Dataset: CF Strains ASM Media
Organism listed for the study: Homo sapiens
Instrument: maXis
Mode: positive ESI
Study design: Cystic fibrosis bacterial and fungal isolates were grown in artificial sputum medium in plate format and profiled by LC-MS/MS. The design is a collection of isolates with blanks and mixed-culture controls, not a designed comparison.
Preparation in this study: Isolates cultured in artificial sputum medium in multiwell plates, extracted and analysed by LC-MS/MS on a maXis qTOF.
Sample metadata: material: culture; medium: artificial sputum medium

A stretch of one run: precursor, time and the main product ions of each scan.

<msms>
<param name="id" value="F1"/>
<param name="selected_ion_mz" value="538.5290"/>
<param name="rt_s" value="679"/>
<mass_to_charge>264.2673 281.2935 282.2781 283.2838 284.2910 299.3054 307.7978 495.0002 536.4854 536.6162</mass_to_charge>
<I>20 30 100 51 16 17 13 15 15 15</I>
</msms>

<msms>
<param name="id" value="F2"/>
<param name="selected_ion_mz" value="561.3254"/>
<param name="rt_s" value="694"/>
<mass_to_charge>258.7858 282.2785 310.3119 327.2960 354.0597 515.3186 558.4827 559.3795 559.5182 561.3247</mass_to_charge>
<I>17 20 19 23 18 40 25 100 51 88</I>
</msms>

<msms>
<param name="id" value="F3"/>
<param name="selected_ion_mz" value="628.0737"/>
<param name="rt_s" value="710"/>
<mass_to_charge>101.0935 186.1265 200.1243 313.2698 345.7532 457.3000 586.4436 587.4400 626.4213 626.4739</mass_to_charge>
<I>46 46 43 44 43 51 100 53 42 43</I>
</msms>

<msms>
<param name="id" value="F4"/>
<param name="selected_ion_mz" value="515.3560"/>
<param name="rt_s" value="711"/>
<mass_to_charge>123.0450 155.0283 207.0418 256.2592 283.2655 336.8045 381.8033 469.3388 512.5112 515.3559</mass_to_charge>
<I>11 10 10 13 14 11 10 10 10 100</I>
</msms>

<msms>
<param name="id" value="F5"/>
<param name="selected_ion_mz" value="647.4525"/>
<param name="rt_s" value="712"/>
<mass_to_charge>212.0602 264.2721 535.3340 536.3336 576.4890 591.4011 592.3923 608.4269 609.4244 644.3878</mass_to_charge>
<I>14 23 47 15 22 16 15 100 42 17</I>
</msms>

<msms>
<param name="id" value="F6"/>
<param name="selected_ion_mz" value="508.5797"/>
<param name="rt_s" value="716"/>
<mass_to_charge>240.2659 249.1641 256.2686 303.0838 303.1115 381.8049 441.2534 469.3589 506.5192 508.5853</mass_to_charge>
<I>14 13 16 13 13 12 12 14 16 100</I>
</msms>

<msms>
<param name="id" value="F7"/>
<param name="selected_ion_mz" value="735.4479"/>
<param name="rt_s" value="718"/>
<mass_to_charge>123.0426 164.0101 184.0725 291.2181 351.9344 447.0178 515.3279 597.4820 689.4205 735.4559</mass_to_charge>
<I>14 13 100 15 14 16 13 23 13 43</I>
</msms>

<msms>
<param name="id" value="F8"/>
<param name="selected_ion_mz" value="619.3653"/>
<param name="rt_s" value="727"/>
<mass_to_charge>105.9816 261.0348 272.1144 279.2200 282.3042 421.1966 573.3639 616.5808 617.4249 619.3642</mass_to_charge>
<I>11 15 12 12 11 12 21 19 11 100</I>
</msms>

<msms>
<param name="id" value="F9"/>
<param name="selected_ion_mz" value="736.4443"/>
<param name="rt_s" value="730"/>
<mass_to_charge>114.0939 117.0880 161.0930 164.0129 176.1377 184.0728 443.1679 463.4133 619.5815 695.4756</mass_to_charge>
<I>23 20 20 41 23 100 21 19 24 30</I>
</msms>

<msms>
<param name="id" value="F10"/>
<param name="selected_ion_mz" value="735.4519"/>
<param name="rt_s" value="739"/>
<mass_to_charge>81.0697 164.0066 165.0507 184.0751 184.8894 215.1454 233.1681 383.3414 474.7713 735.4514</mass_to_charge>
<I>21 20 20 38 21 25 21 21 22 100</I>
</msms>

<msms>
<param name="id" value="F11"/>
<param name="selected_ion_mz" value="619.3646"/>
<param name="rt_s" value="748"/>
<mass_to_charge>87.0429 157.0242 204.0376 254.1506 264.2599 343.7043 375.3959 477.3769 616.1489 619.3632</mass_to_charge>
<I>18 17 17 18 20 16 16 16 15 100</I>
</msms>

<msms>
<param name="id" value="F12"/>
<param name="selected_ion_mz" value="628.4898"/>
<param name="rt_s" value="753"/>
<mass_to_charge>216.9278 228.0247 429.0143 496.4447 559.6818 560.4991 561.5009 562.5081 564.6447 626.5894</mass_to_charge>
<I>9 10 9 10 14 100 42 12 9 10</I>
</msms>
